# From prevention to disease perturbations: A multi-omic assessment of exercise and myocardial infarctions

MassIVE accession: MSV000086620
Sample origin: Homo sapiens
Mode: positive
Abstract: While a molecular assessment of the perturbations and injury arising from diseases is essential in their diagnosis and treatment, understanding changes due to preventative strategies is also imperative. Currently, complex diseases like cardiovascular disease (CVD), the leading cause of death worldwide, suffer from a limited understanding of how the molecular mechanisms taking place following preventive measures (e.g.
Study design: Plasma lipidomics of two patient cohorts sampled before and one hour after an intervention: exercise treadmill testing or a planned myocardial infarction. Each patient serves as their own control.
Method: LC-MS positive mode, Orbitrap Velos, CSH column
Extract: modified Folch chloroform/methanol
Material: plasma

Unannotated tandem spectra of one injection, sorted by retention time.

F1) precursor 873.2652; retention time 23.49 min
m/z=309.1691 | y=255
m/z=441.1304 | y=223
m/z=572.5226 | y=251
m/z=603.3589 | y=196
m/z=689.6163 | y=259
m/z=710.6304 | y=336
m/z=740.7092 | y=342
m/z=755.7433 | y=213
m/z=796.6506 | y=547
m/z=812.6998 | y=661
m/z=813.7196 | y=930
m/z=814.7622 | y=999
m/z=815.7200 | y=476
m/z=826.6055 | y=233
m/z=843.4954 | y=173
m/z=851.9699 | y=311
m/z=855.0728 | y=302
m/z=855.9979 | y=604

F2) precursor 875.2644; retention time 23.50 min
m/z=283.1164 | y=54
m/z=429.1868 | y=54
m/z=542.3115 | y=148
m/z=601.4457 | y=60
m/z=651.6994 | y=56
m/z=680.0470 | y=52
m/z=692.2534 | y=298
m/z=711.0972 | y=100
m/z=719.4711 | y=47
m/z=750.6161 | y=148
m/z=795.7008 | y=172
m/z=814.9493 | y=54
m/z=815.6953 | y=999
m/z=816.6395 | y=761
m/z=838.5849 | y=95
m/z=844.8621 | y=164
m/z=856.6755 | y=181
m/z=858.6720 | y=46

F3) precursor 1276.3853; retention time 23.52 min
m/z=659.2635 | y=234
m/z=823.6354 | y=633
m/z=856.1710 | y=156
m/z=868.4179 | y=173
m/z=925.7581 | y=209
m/z=972.6809 | y=163
m/z=1099.6700 | y=285
m/z=1114.4152 | y=210
m/z=1187.0422 | y=584
m/z=1188.2305 | y=999
m/z=1223.8541 | y=198
m/z=1226.3641 | y=171
m/z=1228.1608 | y=215
m/z=1234.7607 | y=202
m/z=1238.7305 | y=160
m/z=1241.1346 | y=157
m/z=1257.9475 | y=152
m/z=1258.9113 | y=514

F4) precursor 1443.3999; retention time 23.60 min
m/z=325.1389 | y=42
m/z=341.0437 | y=194
m/z=355.0464 | y=432
m/z=356.3147 | y=70
m/z=371.1898 | y=56
m/z=429.1260 | y=303
m/z=430.0939 | y=59
m/z=431.0982 | y=79
m/z=503.0822 | y=171
m/z=504.1525 | y=99
m/z=505.0213 | y=72
m/z=1112.1661 | y=72
m/z=1187.2258 | y=49
m/z=1393.2200 | y=96
m/z=1406.5024 | y=46
m/z=1407.7073 | y=387
m/z=1408.9752 | y=999
m/z=1409.6539 | y=57

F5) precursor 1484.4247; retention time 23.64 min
m/z=848.3574 | y=382
m/z=875.6997 | y=335
m/z=1044.4957 | y=282
m/z=1071.8536 | y=565
m/z=1076.1917 | y=153
m/z=1079.3029 | y=289
m/z=1164.9611 | y=233
m/z=1250.8701 | y=398
m/z=1254.1417 | y=395
m/z=1271.1364 | y=439
m/z=1287.0203 | y=217
m/z=1329.1437 | y=489
m/z=1385.4524 | y=999
m/z=1392.2872 | y=310
m/z=1432.3790 | y=248
m/z=1433.3318 | y=264
m/z=1449.0261 | y=198
m/z=1467.2095 | y=605

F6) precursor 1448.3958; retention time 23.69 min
m/z=1411.8845 | y=9
m/z=1413.2537 | y=24
m/z=1448.3984 | y=999

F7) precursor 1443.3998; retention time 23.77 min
m/z=326.9964 | y=124
m/z=355.1170 | y=408
m/z=445.0571 | y=144
m/z=503.1262 | y=171
m/z=504.2750 | y=182
m/z=1066.1984 | y=117
m/z=1088.5049 | y=124
m/z=1133.9143 | y=146
m/z=1222.2789 | y=122
m/z=1280.9254 | y=298
m/z=1282.0038 | y=175
m/z=1356.0486 | y=999
m/z=1359.1210 | y=186
m/z=1406.9167 | y=186
m/z=1408.1770 | y=220
m/z=1409.2574 | y=823
m/z=1426.7615 | y=135
m/z=1429.3624 | y=133

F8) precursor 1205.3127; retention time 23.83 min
m/z=280.9564 | y=309
m/z=340.9904 | y=391
m/z=355.1046 | y=677
m/z=371.0846 | y=231
m/z=372.0028 | y=474
m/z=429.0200 | y=218
m/z=431.0734 | y=167
m/z=445.1189 | y=250
m/z=446.3951 | y=300
m/z=447.2448 | y=276
m/z=983.1967 | y=249
m/z=984.0056 | y=284
m/z=1009.1236 | y=217
m/z=1034.7588 | y=157
m/z=1088.4666 | y=178
m/z=1117.1082 | y=241
m/z=1117.9547 | y=999
m/z=1118.9592 | y=273

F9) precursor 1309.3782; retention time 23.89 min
m/z=281.0320 | y=89
m/z=282.0479 | y=106
m/z=341.0515 | y=124
m/z=343.0236 | y=91
m/z=355.0723 | y=373
m/z=356.2846 | y=80
m/z=429.0906 | y=247
m/z=430.1313 | y=238
m/z=431.1453 | y=245
m/z=445.1971 | y=192
m/z=503.0831 | y=213
m/z=504.1140 | y=194
m/z=505.2122 | y=99
m/z=1222.1392 | y=75
m/z=1259.1516 | y=91
m/z=1260.5774 | y=715
m/z=1261.3508 | y=999
m/z=1275.4250 | y=523

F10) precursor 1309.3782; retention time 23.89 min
m/z=281.0503 | y=169
m/z=341.0945 | y=110
m/z=342.0920 | y=170
m/z=355.0845 | y=659
m/z=356.0968 | y=244
m/z=429.1601 | y=485
m/z=430.1232 | y=242
m/z=502.4647 | y=122
m/z=503.2135 | y=456
m/z=504.1351 | y=127
m/z=577.1307 | y=77
m/z=1220.8835 | y=239
m/z=1244.5181 | y=75
m/z=1257.8389 | y=102
m/z=1259.0380 | y=566
m/z=1259.7970 | y=524
m/z=1260.4670 | y=999
m/z=1274.4248 | y=439

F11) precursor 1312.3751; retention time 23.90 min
m/z=342.8685 | y=91
m/z=355.0856 | y=330
m/z=356.1938 | y=184
m/z=357.0385 | y=350
m/z=358.0532 | y=159
m/z=429.0773 | y=199
m/z=430.8357 | y=303
m/z=446.2016 | y=110
m/z=503.2215 | y=92
m/z=506.0330 | y=129
m/z=507.0596 | y=100
m/z=728.5981 | y=119
m/z=1223.9548 | y=98
m/z=1246.2039 | y=94
m/z=1262.6598 | y=890
m/z=1263.3711 | y=999
m/z=1277.4476 | y=330
m/z=1294.1783 | y=107

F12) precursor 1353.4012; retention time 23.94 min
m/z=387.2559 | y=169
m/z=722.6638 | y=245
m/z=778.9612 | y=165
m/z=880.5771 | y=209
m/z=936.9279 | y=201
m/z=1059.0577 | y=238
m/z=1087.8575 | y=150
m/z=1104.1591 | y=157
m/z=1130.8965 | y=194
m/z=1262.5106 | y=149
m/z=1265.0795 | y=999
m/z=1265.7864 | y=487
m/z=1267.7528 | y=348
m/z=1268.5292 | y=237
m/z=1299.1346 | y=633
m/z=1304.9225 | y=143
m/z=1315.0342 | y=145
m/z=1334.7855 | y=178
